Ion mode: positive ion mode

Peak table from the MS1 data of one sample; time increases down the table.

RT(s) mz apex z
975 670.615 5.0e1 -
975 498.493 4.8e1 -
975 541.545 4.4e1 -
975 527.532 3.1e1 -
975 504.456 2.9e1 -
975 697.636 2.7e1 -
975 147.930 1.6e1 -
975 149.933 1.6e1 -
976 666.669 6.7e1 -
976 645.609 4.7e1 -
976 640.567 3.6e1 -
976 641.563 3.2e1 -
976 530.459 3.0e1 -
976 407.332 2.9e1 -
976 519.465 2.6e1 -
976 434.314 2.2e1 -
976 421.335 1.9e1 -
976 478.434 1.8e1 -
976 678.680 6.4e1 -
976 718.705 5.2e1 -
976 557.574 2.2e1 -
976 145.958 1.9e1 -
976 186.979 1.6e1 -
976 741.683 1.4e1 -
977 686.643 6.3e1 1
977 718.695 4.4e1 -
977 629.565 4.3e1 -
977 570.588 4.3e1 -
977 523.493 3.5e1 -
977 633.142 3.3e1 -
977 699.652 3.1e1 -
977 543.566 2.4e1 -
977 772.743 2.3e1 -
977 383.304 1.9e1 -
977 621.603 6.6e1 -
977 614.565 6.0e1 -
977 716.695 4.2e1 -
977 139.988 3.9e1 -
977 587.526 3.8e1 -
977 521.475 3.2e1 -
977 513.521 2.2e1 -
977 756.733 2.2e1 -
978 577.541 6.2e1 -
978 642.584 6.1e1 -
978 647.617 5.4e1 -
978 535.495 4.0e1 -
978 668.602 3.3e1 -
978 468.448 3.2e1 -
978 710.666 3.2e1 -
978 499.494 2.3e1 -
978 534.494 6.9e1 -
978 556.569 4.9e1 -
978 684.635 4.1e1 -
978 673.637 4.1e1 -
978 639.651 3.8e1 -
978 685.631 3.6e1 -
978 657.586 3.4e1 -
978 694.719 3.3e1 -
978 102.082 3.0e1 -
978 528.546 2.8e1 -
978 497.485 2.2e1 -
978 466.441 2.2e1 -
978 136.021 1.9e1 -
978 481.459 1.7e1 -
979 561.512 5.6e1 -
979 542.551 5.4e1 -
979 551.529 5.2e1 -
979 651.658 5.2e1 -
979 698.645 3.8e1 -
979 525.513 3.6e1 -
979 506.475 3.4e1 -
979 470.467 3.1e1 -
979 103.957 3.1e1 -
979 184.982 4.2e1 -
979 641.573 4.1e1 -
979 498.903 3.2e1 -
980 690.683 6.8e1 -
980 663.652 5.2e1 -
980 653.678 2.8e1 -
980 518.462 3.5e1 -
980 733.742 1.6e1 -
981 644.609 7.0e1 -
981 560.514 6.1e1 -
981 508.483 5.5e1 -
981 598.613 4.2e1 -
981 494.472 4.1e1 -
981 584.614 2.9e1 -
981 500.515 2.2e1 -
981 283.223 1.4e1 -
981 609.599 6.4e1 -
981 672.644 6.4e1 -
981 623.626 5.8e1 -
981 631.592 5.0e1 -
981 399.299 3.9e1 -
981 701.654 3.4e1 -
981 102.127 1.1e1 -
982 546.499 4.7e1 -
982 718.719 4.1e1 1
982 654.581 3.3e1 -
982 509.487 3.0e1 -
982 474.802 1.5e1 -
982 617.570 5.7e1 -
982 589.541 5.0e1 -
982 338.336 3.8e1 -
982 511.505 3.1e1 -
982 507.468 2.3e1 -
982 452.295 2.1e1 -
982 421.331 2.1e1 -
982 182.967 1.7e1 -
982 637.501 1.4e1 -
982 763.508 1.3e1 -
983 633.601 6.0e1 -
983 441.333 4.9e1 -
983 494.455 4.2e1 -
983 139.991 3.0e1 -
983 472.485 1.9e1 -
983 569.567 5.7e1 -
983 583.593 5.4e1 -
983 614.545 5.3e1 -
983 682.628 3.8e1 -
983 533.483 3.4e1 -
983 519.466 2.5e1 -
984 265.961 6.4e1 -
984 690.671 5.7e1 -
984 637.634 5.0e1 -
984 677.659 4.4e1 -
984 717.704 2.3e1 -
984 401.937 2.2e1 -
984 481.454 1.5e1 -
984 555.429 1.4e1 -
984 605.581 6.8e1 -
984 508.478 5.8e1 1
984 672.634 5.6e1 -
984 625.633 4.6e1 -
984 482.459 4.4e1 -
984 653.662 3.2e1 -
984 528.535 2.9e1 -
984 102.079 2.9e1 -
984 140.996 2.5e1 -
984 304.975 1.6e1 -
984 105.953 1.4e1 -
984 217.104 1.2e1 -
985 607.584 6.7e1 -
985 443.330 4.4e1 -
985 657.594 4.2e1 -
985 484.479 4.1e1 -
985 547.493 2.9e1 -
985 699.654 2.6e1 -
985 711.653 2.2e1 -
985 136.016 1.8e1 -
985 674.650 6.8e1 -
985 567.553 6.2e1 -
985 645.590 4.8e1 -
985 532.469 4.4e1 -
985 537.522 4.4e1 -
985 383.292 2.6e1 -
985 313.241 2.3e1 -
986 661.628 5.4e1 -
986 549.515 4.1e1 -
986 157.081 3.9e1 -
986 741.689 1.6e1 -
986 741.870 1.4e1 -
986 142.992 1.1e1 -
986 591.551 6.6e1 -
986 611.614 4.6e1 -
986 670.626 4.3e1 -
986 730.724 3.5e1 -
986 706.710 3.4e1 -
987 692.689 5.6e1 -
987 551.519 5.4e1 -
987 641.581 4.0e1 -
987 793.552 3.6e1 -
987 518.462 3.6e1 -
987 506.463 3.6e1 -
987 184.984 2.7e1 -
987 326.879 2.5e1 -
987 537.918 2.1e1 -
987 171.148 1.8e1 -
987 623.624 5.5e1 -
987 704.684 5.4e1 -
987 637.623 5.1e1 -
987 569.577 5.0e1 -
987 659.612 5.0e1 -
987 643.582 4.6e1 -
987 675.641 4.3e1 -
987 559.486 3.3e1 -
987 500.505 2.6e1 -
987 486.503 2.4e1 -
987 731.718 2.1e1 -
987 136.021 1.7e1 -
988 512.507 5.9e1 -
988 716.692 4.0e1 -
988 498.896 3.6e1 -
988 511.497 3.4e1 -
988 541.549 3.3e1 -
988 671.615 3.2e1 -
988 530.460 2.5e1 -
988 507.455 2.4e1 -
988 105.956 1.7e1 -
988 515.540 1.5e1 -
988 451.381 1.2e1 -
988 567.568 5.8e1 -
988 603.558 5.0e1 -
988 663.648 4.9e1 -
988 673.631 4.3e1 -
988 655.580 3.5e1 -
988 547.500 3.3e1 -
988 521.479 3.2e1 -
988 186.982 1.4e1 -
989 510.501 6.3e1 -
989 678.672 6.3e1 -
989 600.535 5.9e1 1
989 645.598 5.4e1 -
989 520.481 5.3e1 -
989 519.448 3.1e1 -
989 756.734 2.5e1 -
989 149.932 2.2e1 -
989 605.900 1.7e1 -
989 143.069 1.6e1 -
989 870.775 1.4e1 -
989 635.618 6.0e1 -
989 631.581 5.7e1 -
989 702.859 2.5e1 -
990 553.543 5.7e1 -
990 427.294 2.3e1 -
990 557.461 2.2e1 -
990 619.581 6.9e1 -
990 265.959 6.9e1 -
990 647.620 5.1e1 -
990 637.636 5.0e1 -
990 546.492 4.8e1 -
990 684.637 4.8e1 -
990 570.582 4.1e1 -
990 514.532 3.2e1 -
990 802.771 1.8e1 -
990 479.427 1.5e1 -
990 501.858 1.4e1 -
991 676.657 7.1e1 -
991 579.558 6.7e1 -
991 265.963 6.6e1 -
991 551.526 5.1e1 -
991 702.675 5.0e1 -
991 157.084 4.9e1 -
991 547.491 3.6e1 -
991 626.551 3.4e1 -
991 712.667 3.2e1 -
991 738.711 2.1e1 -
991 355.285 2.0e1 -
991 385.279 1.8e1 -
991 217.103 1.6e1 -
991 692.687 5.6e1 -
991 597.594 5.0e1 -
991 673.637 4.5e1 -
991 706.722 3.2e1 -
991 598.519 3.2e1 -
991 528.543 2.8e1 -
991 683.634 2.6e1 -
992 624.625 7.2e1 -
992 565.542 7.1e1 -
992 512.517 5.9e1 -
992 642.590 5.8e1 -
992 586.519 4.9e1 -
992 146.981 4.5e1 -
992 566.881 3.7e1 -
992 666.657 7.3e1 -
992 631.589 5.3e1 -
992 508.480 4.8e1 -
992 103.957 4.8e1 -
992 653.628 4.5e1 -
992 470.460 3.1e1 -
992 102.074 2.4e1 -
992 124.086 1.4e1 -
992 408.344 1.2e1 -
992 841.790 1.1e1 -
993 649.642 6.4e1 -
993 689.669 3.8e1 -
993 525.515 3.7e1 -
993 697.647 2.9e1 -
993 436.375 1.5e1 -
993 621.601 6.7e1 -
993 549.519 5.0e1 -
993 629.565 4.4e1 -
993 498.905 4.0e1 -
993 639.649 3.8e1 -
993 605.894 1.9e1 -
994 603.546 6.3e1 -
994 539.533 5.4e1 -
994 535.483 3.9e1 -
994 555.566 3.4e1 -
994 696.642 2.9e1 -
994 478.436 2.1e1 -
994 619.451 1.5e1 -
994 546.496 5.9e1 -
994 676.654 5.8e1 -
994 413.263 4.7e1 -
994 570.467 3.1e1 -
994 541.549 2.9e1 -
994 711.648 2.8e1 -
994 663.468 2.3e1 -
995 617.558 7.2e1 -
995 645.607 5.2e1 -
995 527.524 2.5e1 -
995 537.900 2.4e1 -
995 341.264 2.3e1 -
995 581.574 6.6e1 -
995 651.642 6.0e1 -
995 628.570 6.0e1 -
995 523.490 4.0e1 -
995 679.680 3.7e1 -
995 475.399 1.4e1 -
996 362.924 5.7e1 -
996 610.187 4.9e1 1
996 657.600 4.8e1 -
996 505.444 2.4e1 -
996 752.696 2.1e1 -
996 743.711 1.7e1 -
996 623.616 6.9e1 -
996 610.176 5.7e1 1
996 143.067 2.9e1 -
996 492.438 2.8e1 -
996 702.873 2.6e1 -
996 517.442 2.5e1 -
997 524.508 7.2e1 -
997 595.583 6.8e1 -
997 512.510 5.3e1 -
997 626.561 3.2e1 -
997 740.700 2.6e1 -
997 401.944 2.1e1 -
997 666.661 6.6e1 -
997 672.630 6.2e1 -
997 742.709 2.8e1 -
997 102.126 1.7e1 -
997 739.683 1.5e1 -
998 678.677 6.0e1 -
998 702.686 5.1e1 -
998 675.641 4.3e1 -
998 443.333 4.1e1 -
998 566.890 3.7e1 -
998 697.638 2.9e1 -
998 479.429 1.3e1 -
999 658.617 6.9e1 -
999 551.521 5.1e1 -
999 496.474 5.1e1 -
999 569.573 4.7e1 -
999 687.650 4.2e1 -
999 572.517 3.8e1 -
999 750.658 1.5e1 -
999 644.606 7.3e1 -
999 607.590 7.0e1 -
999 540.538 6.5e1 -
999 546.500 5.9e1 -
999 631.600 5.7e1 -
999 563.523 5.7e1 -
999 659.607 5.6e1 -
999 589.539 5.6e1 -
999 677.658 4.9e1 -
999 611.613 4.7e1 -
999 494.465 3.9e1 -
999 506.459 3.7e1 -
999 634.879 3.5e1 -
999 401.927 2.3e1 -
999 456.847 1.0e1 -
1000 600.538 5.8e1 -
1000 397.321 4.9e1 -
1000 698.663 4.8e1 -
1000 528.540 3.1e1 -
1000 136.019 1.9e1 -
1000 695.723 1.6e1 -
1000 581.569 6.5e1 -
1000 498.892 3.9e1 -
1000 326.874 2.9e1 -
1000 756.728 2.1e1 -
1001 603.557 5.9e1 -
1001 628.565 5.7e1 -
1001 167.033 5.0e1 -
1001 436.345 4.9e1 -
1001 397.329 4.5e1 -
1001 500.517 2.9e1 -
1001 612.637 2.6e1 -
1001 261.146 2.3e1 -
1001 733.721 2.0e1 -
1001 725.674 1.5e1 -
1001 627.665 1.3e1 -
1001 597.612 5.5e1 -
1001 429.248 4.9e1 -
1001 542.559 3.5e1 -
1001 802.757 2.5e1 -
1001 102.091 1.9e1 -
1001 143.071 1.8e1 -
1002 647.612 6.3e1 -
1002 371.308 5.6e1 -
1002 637.631 5.4e1 -
1002 716.685 3.7e1 -
1002 784.582 3.3e1 -
1002 511.493 3.2e1 -
1002 186.150 2.0e1 -
1002 870.781 1.5e1 -
1002 480.449 2.9e1 -
1002 689.670 2.9e1 -
1002 720.728 2.6e1 -
